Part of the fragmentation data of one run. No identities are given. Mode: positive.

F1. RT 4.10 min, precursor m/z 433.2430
	107.054, 1000
	121.071, 177
	131.056, 738
	133.071, 288
	147.089, 179
	149.068, 279
	173.068, 268
	173.102, 185
	187.120, 245
	203.080, 187
	213.138, 163
	307.188, 292
	361.197, 170
	433.242, 338

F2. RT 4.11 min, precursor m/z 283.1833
	107.054, 1000
	108.058, 78
	133.071, 120
	147.087, 73
	211.086, 95
	263.225, 148
	281.236, 91

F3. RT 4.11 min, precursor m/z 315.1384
	105.039, 338
	149.067, 1000
	150.070, 104

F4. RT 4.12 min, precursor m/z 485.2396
	107.056, 58
	123.090, 61
	139.083, 53
	221.132, 51
	233.088, 125
	259.104, 70
	273.123, 50
	277.153, 59
	335.256, 57
	482.292, 72
	483.275, 158
	485.240, 1000

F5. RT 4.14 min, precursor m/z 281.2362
	107.054, 132
	152.138, 146
	165.147, 78
	211.086, 40
	235.228, 189
	263.224, 1000
	264.228, 172
	281.236, 607

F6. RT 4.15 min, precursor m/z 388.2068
	95.054, 74
	105.039, 137
	130.071, 253
	146.064, 75
	153.101, 74
	156.090, 128
	167.079, 86
	183.098, 392
	184.085, 1000
	185.087, 116
	229.108, 404
	285.083, 82
	305.102, 81
	373.215, 79

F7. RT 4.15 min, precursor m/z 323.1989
	105.072, 62
	109.073, 73
	123.051, 43
	135.086, 42
	137.100, 50
	145.105, 47
	161.104, 43
	163.082, 50
	248.163, 47
	249.160, 173
	301.111, 42
	305.180, 47
	321.185, 73
	323.199, 1000

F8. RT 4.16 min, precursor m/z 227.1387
	79.059, 202
	81.074, 129
	93.074, 305
	95.053, 307
	95.090, 396
	97.071, 126
	105.039, 1000
	107.052, 167
	107.089, 246
	123.086, 129
	135.123, 269
	145.107, 287
	149.067, 617
	163.119, 328

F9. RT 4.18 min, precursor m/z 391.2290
	125.103, 54
	149.068, 57
	227.138, 95
	245.152, 48
	373.205, 58
	389.214, 102
	389.269, 1000
	391.230, 475

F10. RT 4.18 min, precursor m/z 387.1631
	107.054, 685
	125.102, 899
	153.098, 540
	163.084, 416
	165.098, 463
	167.080, 950
	175.125, 1000
	184.087, 658
	215.031, 453
	229.109, 711
	277.099, 517
	305.098, 678
	337.126, 527
	385.261, 621

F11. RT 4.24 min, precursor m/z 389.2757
	95.090, 39
	125.103, 43
	133.110, 49
	149.068, 46
	155.113, 50
	197.020, 54
	217.092, 282
	235.104, 95
	247.094, 60
	333.182, 45
	353.266, 41
	371.270, 40
	387.254, 83
	389.270, 1000

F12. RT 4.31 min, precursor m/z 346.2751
	105.039, 361
	123.086, 342
	125.102, 201
	127.118, 228
	149.104, 318
	155.113, 232
	163.082, 216
	164.087, 197
	189.135, 246
	193.168, 238
	211.179, 310
	275.214, 229
	293.226, 245
	302.200, 1000

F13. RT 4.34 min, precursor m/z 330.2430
	105.039, 235
	125.066, 148
	127.118, 65
	149.067, 1000
	150.069, 60
	155.114, 51
	163.119, 77
	181.131, 76
	191.115, 54
	209.127, 371
	210.132, 49
	277.194, 41

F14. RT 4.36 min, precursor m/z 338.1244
	95.089, 76
	97.067, 69
	105.037, 76
	121.071, 72
	135.087, 110
	149.102, 83
	153.099, 72
	167.079, 188
	197.020, 182
	215.034, 179
	247.095, 74
	335.197, 504
	336.202, 1000
	338.126, 293

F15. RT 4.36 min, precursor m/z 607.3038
	85.033, 138
	103.044, 654
	107.054, 330
	109.035, 147
	127.045, 893
	145.055, 1000
	163.068, 237
	173.067, 141
	247.094, 178
	307.185, 130
	337.122, 172
	349.198, 182
	373.198, 203
	391.209, 200

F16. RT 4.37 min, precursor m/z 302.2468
	83.088, 42
	85.032, 1000
	105.040, 77
	121.105, 42
	144.108, 111
	145.110, 44
	149.066, 53
	215.032, 109
	237.059, 42
	243.173, 128
	302.247, 212

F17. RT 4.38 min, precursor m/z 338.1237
	99.049, 193
	105.038, 191
	109.072, 145
	135.088, 150
	163.083, 165
	167.079, 1000
	197.021, 305
	215.034, 291
	230.079, 146
	273.116, 165
	291.120, 310
	335.197, 433
	336.203, 953
	338.121, 499

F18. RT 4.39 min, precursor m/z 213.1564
	77.043, 72
	95.054, 104
	105.039, 1000
	106.042, 109
	149.066, 541
	150.071, 61

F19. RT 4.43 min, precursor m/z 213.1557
	77.043, 67
	95.053, 137
	105.039, 1000
	106.041, 97
	149.067, 479
	150.071, 44

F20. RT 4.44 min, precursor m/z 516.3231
	126.028, 340
	159.124, 98
	199.157, 128
	208.073, 183
	209.142, 127
	213.173, 139
	227.153, 230
	227.190, 94
	319.257, 205
	337.269, 611
	338.273, 193
	462.289, 1000
	463.293, 329
	464.292, 79

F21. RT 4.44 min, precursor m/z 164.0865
	77.043, 188
	95.054, 330
	105.039, 1000
	106.044, 63

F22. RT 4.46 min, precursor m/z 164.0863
	77.043, 187
	95.053, 301
	105.040, 1000
	106.045, 58

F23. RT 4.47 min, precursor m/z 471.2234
	107.054, 49
	133.069, 63
	137.064, 43
	149.067, 41
	161.067, 76
	162.074, 94
	233.089, 420
	235.090, 83
	261.122, 1000
	262.125, 142
	277.138, 41
	309.163, 302
	310.164, 68
	469.260, 73

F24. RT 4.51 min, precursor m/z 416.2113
	105.039, 334
	107.091, 88
	149.066, 1000
	150.068, 142
	163.083, 99
	179.010, 102
	197.020, 192
	209.124, 159
	215.030, 138
	261.118, 87
	295.104, 177
	296.113, 431
	313.109, 224
	399.131, 143

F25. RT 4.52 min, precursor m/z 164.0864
	77.043, 188
	95.054, 304
	105.040, 1000
	106.044, 69

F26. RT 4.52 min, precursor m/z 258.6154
	77.042, 44
	95.054, 49
	105.038, 1000
	106.041, 94
	160.999, 111
	163.083, 330
	164.087, 53
	179.010, 242
	197.021, 481
	211.037, 46
	215.033, 701
	216.036, 78
	233.043, 43

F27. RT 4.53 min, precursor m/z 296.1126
	97.069, 60
	105.038, 1000
	109.068, 63
	125.069, 61
	133.108, 71
	145.108, 58
	149.066, 189
	160.997, 101
	163.082, 523
	179.011, 180
	197.021, 363
	215.031, 540
	216.037, 70
	277.238, 65

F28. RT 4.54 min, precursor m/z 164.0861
	77.043, 225
	95.054, 325
	105.040, 1000
	106.043, 74

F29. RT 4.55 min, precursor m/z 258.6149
	95.053, 51
	105.038, 1000
	106.042, 86
	160.999, 124
	163.083, 279
	164.086, 41
	179.009, 283
	197.021, 587
	198.025, 58
	211.037, 61
	215.033, 861
	216.035, 84
	233.044, 47

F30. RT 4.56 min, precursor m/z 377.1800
	105.038, 289
	163.083, 44
	179.009, 120
	191.068, 60
	197.021, 228
	209.079, 76
	215.032, 381
	258.114, 1000
	259.116, 47
	295.099, 160
	313.110, 234

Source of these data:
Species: Homo sapiens
Mass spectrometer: maXis
Preparation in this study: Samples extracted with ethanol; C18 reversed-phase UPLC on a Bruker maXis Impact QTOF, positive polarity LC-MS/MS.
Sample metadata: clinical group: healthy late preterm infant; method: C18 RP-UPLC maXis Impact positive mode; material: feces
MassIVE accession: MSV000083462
